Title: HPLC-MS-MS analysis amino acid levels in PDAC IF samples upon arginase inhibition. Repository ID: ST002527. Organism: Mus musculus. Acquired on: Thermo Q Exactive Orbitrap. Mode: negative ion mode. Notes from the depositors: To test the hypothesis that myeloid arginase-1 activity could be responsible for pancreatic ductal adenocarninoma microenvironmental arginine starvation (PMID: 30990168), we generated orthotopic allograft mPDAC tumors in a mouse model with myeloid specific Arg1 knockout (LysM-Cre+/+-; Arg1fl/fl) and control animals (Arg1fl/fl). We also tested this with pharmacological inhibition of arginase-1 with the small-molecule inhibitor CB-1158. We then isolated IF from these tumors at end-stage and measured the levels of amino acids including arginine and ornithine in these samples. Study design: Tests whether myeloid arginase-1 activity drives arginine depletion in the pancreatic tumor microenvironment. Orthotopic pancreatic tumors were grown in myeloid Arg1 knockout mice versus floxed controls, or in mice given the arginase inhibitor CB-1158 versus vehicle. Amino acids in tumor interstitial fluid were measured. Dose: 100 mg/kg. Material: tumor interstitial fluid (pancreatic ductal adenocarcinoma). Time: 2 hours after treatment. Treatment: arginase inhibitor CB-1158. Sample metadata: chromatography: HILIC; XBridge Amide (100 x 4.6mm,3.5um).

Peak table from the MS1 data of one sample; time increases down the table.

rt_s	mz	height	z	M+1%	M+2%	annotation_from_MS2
428	129.0194	4.8e6	1	5	-
428	191.0198	4.8e6	1	7	16
428	208.9859	4.1e6	1	7	32
428	173.0092	3.5e6	1	6	-
428	300.0396	3.1e6	1	9	-
428	142.9986	2.8e6	1	5	-
428	108.9020	2.4e6	-	-	-
428	147.0300	2.4e6	1	5	-
428	142.0510	1.8e6	1	6	-
428	99.0086	1.7e6	-	-	-
428	226.0124	1.6e6	-	-	-
428	152.0233	1.6e6	-	-	-
428	185.0223	1.1e6	-	-	-
428	132.0126	1.1e6	1	7	-
428	129.0558	1.1e6	-	-	-
428	173.0045	9.8e5	-	-	-
429	89.0247	4.4e8	1	1	-
429	203.0827	3.8e6	1	10	-
429	134.8947	3.7e6	-	-	-
429	141.0170	3.5e6	-	-	-
429	187.0027	2.3e6	-	-	-
429	156.9909	1.6e6	-	-	-
429	60.0171	1.4e6	-	-	-
429	136.8917	1.0e6	-	-	-
429	255.2330	9.2e5	1	20	-
430	103.0400	1.7e7	1	3	-
430	174.0990	1.6e7	-	-	-
430	218.1034	1.4e7	1	8	1
430	164.0718	8.7e6	1	9	-
430	254.0801	4.9e6	1	9	31
430	173.0956	1.0e6	-	-	-
432	125.0011	1.1e7	1	3	31
432	89.0551	2.9e6	-	-	-
433	293.0335	2.3e6	-	-	-
433	197.8079	1.5e6	-	-	-
433	195.8109	1.2e6	-	-	-
433	71.0139	9.5e5	-	-	-
433	199.8051	8.9e5	-	-	-
435	89.0247	1.3e9	1	0	1
435	221.0124	1.4e7	1	4	4
435	179.0562	6.3e6	1	8	-
435	130.0510	2.7e6	1	4	-
435	146.9831	2.0e6	-	-	-
435	171.0276	1.7e6	-	-	-
435	162.9571	1.5e6	-	-	-
436	187.0420	7.5e7	1	6	4
436	186.0457	1.8e7	1	7	26
436	217.0120	2.6e6	1	9	-
437	89.0246	1.1e9	1	4	1
437	199.0379	1.2e7	1	6	22
437	115.0207	1.3e6	-	-	-
437	253.0929	1.2e6	1	17	-
440	223.0824	1.6e6	1	13	-
440	80.9752	1.2e6	-	-	-
440	157.0119	1.1e6	-	-	-
442	241.0847	2.8e6	1	11	-
442	209.0667	2.4e6	1	8	-
442	91.0037	2.0e6	-	-	-
443	160.0616	9.6e5	-	-	-
446	91.0289	2.3e6	-	-	-
446	112.9856	1.1e6	-	-	-
447	127.0013	3.7e6	-	-	-
447	136.1012	8.8e5	-	-	-
449	137.1046	3.1e7	1	0	-
449	130.0874	2.1e7	1	6	-
449	90.0278	1.1e7	-	-	-
449	152.9959	2.2e6	1	3	-
450	142.9753	1.9e6	1	4	7
452	165.0194	9.1e5	1	8	-
453	256.0594	4.5e6	1	8	29
453	75.0089	3.5e6	-	-	-
453	258.0748	1.3e6	1	10	36
454	131.0350	1.1e6	1	5	-
457	154.0577	2.8e7	1	0	4
457	75.0089	1.4e7	1	2	-
457	148.0439	1.3e7	1	5	4
457	119.0350	5.8e6	-	-	-
457	142.9986	2.7e6	1	5	-
457	187.0380	2.3e6	1	4	31
457	173.0092	2.1e6	1	4	-
457	153.0543	1.2e6	-	-	-
459	151.0613	2.4e6	1	4	7
460	89.0247	1.7e8	-	-	-
460	75.0089	1.4e7	1	2	-
460	65.0145	1.2e6	-	-	-
463	146.0460	4.5e6	1	6	-
463	60.0171	1.9e6	-	-	-
466	222.1347	1.7e6	1	9	-
467	89.0247	1.5e8	-	-	-
467	128.0354	5.7e7	1	5	1
467	217.0031	2.1e6	1	7	-
467	134.0492	1.9e6	-	-	-
467	61.0180	1.3e6	-	-	-
469	190.0940	1.4e7	-	-	-
469	180.0668	7.3e6	1	9	-
469	272.0542	1.2e6	1	8	23
469	146.0823	1.0e6	1	7	-
470	60.0171	2.4e6	-	-	-
471	116.0718	4.1e7	1	5	-
471	122.0857	3.3e7	1	0	-
471	121.0822	1.1e6	-	-	-
473	60.0172	2.1e6	-	-	-
473	124.0023	1.7e6	-	-	-
474	124.0111	1.6e6	1	15	106
476	124.0074	3.1e8	1	0	4
476	105.0193	5.8e6	1	3	1
476	125.0066	2.0e6	-	-	-
476	125.0044	9.9e5	-	-	-
477	249.0221	1.7e7	1	3	8
477	125.0107	6.8e6	-	-	-
477	79.9574	1.4e6	-	-	-
477	206.0105	9.1e5	-	-	-
479	165.0194	1.9e6	1	6	-
479	286.9779	1.2e6	1	7	12
480	121.0295	9.2e5	1	12	-
481	306.0865	9.0e5	1	10	-
483	119.0351	6.2e6	-	-	-
483	137.1046	5.8e6	-	-	-
484	114.0561	2.0e7	1	5	-
484	120.0700	1.3e7	-	-	-
484	217.0482	3.7e6	1	6	29
484	71.0139	1.9e6	-	-	-
486	89.0247	1.2e8	-	-	-
486	101.0244	9.2e6	-	-	-
486	181.0719	5.0e6	1	6	-
486	304.0710	3.7e6	1	9	4
487	135.0300	4.5e7	1	4	1
487	245.0432	3.5e6	1	7	-
487	315.0935	2.2e6	1	15	3
491	119.0350	1.8e7	1	4	1
491	113.0245	1.3e7	1	5	-
491	143.0351	9.8e6	1	5	-
491	71.0139	9.5e6	1	3	-
491	269.0878	6.1e6	1	9	2
491	131.0351	5.3e6	1	4	-
491	225.0616	3.9e6	1	8	-
491	60.0171	3.1e6	-	-	-
491	149.0456	2.8e6	1	5	-
491	125.0180	2.0e6	-	-	-
491	65.0145	1.8e6	1	4	-
491	228.0812	1.3e6	1	9	-
493	179.0562	1.0e8	1	7	1
493	215.0329	8.8e7	1	7	32
493	239.0773	2.5e7	1	8	1
493	167.0212	2.2e7	1	5	-
493	101.0243	1.7e7	1	4	1
493	87.0091	3.5e6	1	3	-
493	182.0321	1.4e6	1	6	-
494	161.0457	2.0e7	1	6	1
494	191.0199	6.8e6	1	6	1
494	283.2643	1.3e6	1	21	-
496	129.0194	2.2e7	1	5	1
496	85.0299	5.2e6	1	3	-
496	367.1057	2.0e6	1	15	3
496	165.0406	1.7e6	1	6	-
496	242.0518	1.3e6	1	8	-
500	88.0407	2.2e6	-	-	-
502	115.0038	3.6e6	1	5	7
502	73.0296	2.7e6	-	-	-
503	155.0018	2.2e6	-	-	-
503	65.0145	2.0e6	-	-	-
504	195.0511	1.7e7	1	6	1
504	73.0296	7.9e6	-	-	-
506	60.0172	2.8e6	1	1	-
507	92.0476	4.0e6	-	-	-
509	117.0194	1.5e8	1	0	1
509	108.0125	1.5e6	-	-	-
510	73.0296	1.1e7	1	2	-
510	118.0227	6.9e6	1	1	-
510	174.0409	5.1e6	-	-	-
510	130.0511	3.8e6	1	4	-	C5H8NO3-
510	99.0087	2.4e6	1	4	-
510	220.1191	1.5e6	1	10	-
513	88.0407	4.8e7	1	3	-
513	92.0476	8.4e6	-	-	-
513	61.9883	1.0e6	-	-	-
514	147.0300	1.8e7	1	6	1
514	130.0622	1.5e7	1	4	-
514	174.0409	8.8e6	1	6	1
517	74.0249	3.0e6	-	-	-
517	65.0145	1.8e6	-	-	-
517	87.0091	9.3e5	-	-	-
517	298.1145	9.0e5	1	10	-
519	118.0510	3.4e7	1	4	1
519	123.0615	3.1e7	1	0	1
519	112.0517	1.7e6	1	5	-
519	122.0581	8.6e5	-	-	-
522	85.0299	2.4e6	1	5	-
522	292.0723	1.6e6	-	-	-
523	316.1169	1.8e7	1	10	2
523	242.0799	3.5e6	1	7	-
523	90.0279	2.2e6	-	-	-
523	103.0400	1.3e6	-	-	-
523	255.2330	1.2e6	-	-	-
523	302.1011	1.0e6	1	9	-
524	89.0247	6.1e7	1	0	-
524	173.0092	2.7e7	1	6	1
524	129.0195	1.5e7	1	5	1
524	60.0171	3.0e6	-	-	-
524	122.0856	1.8e6	-	-	-
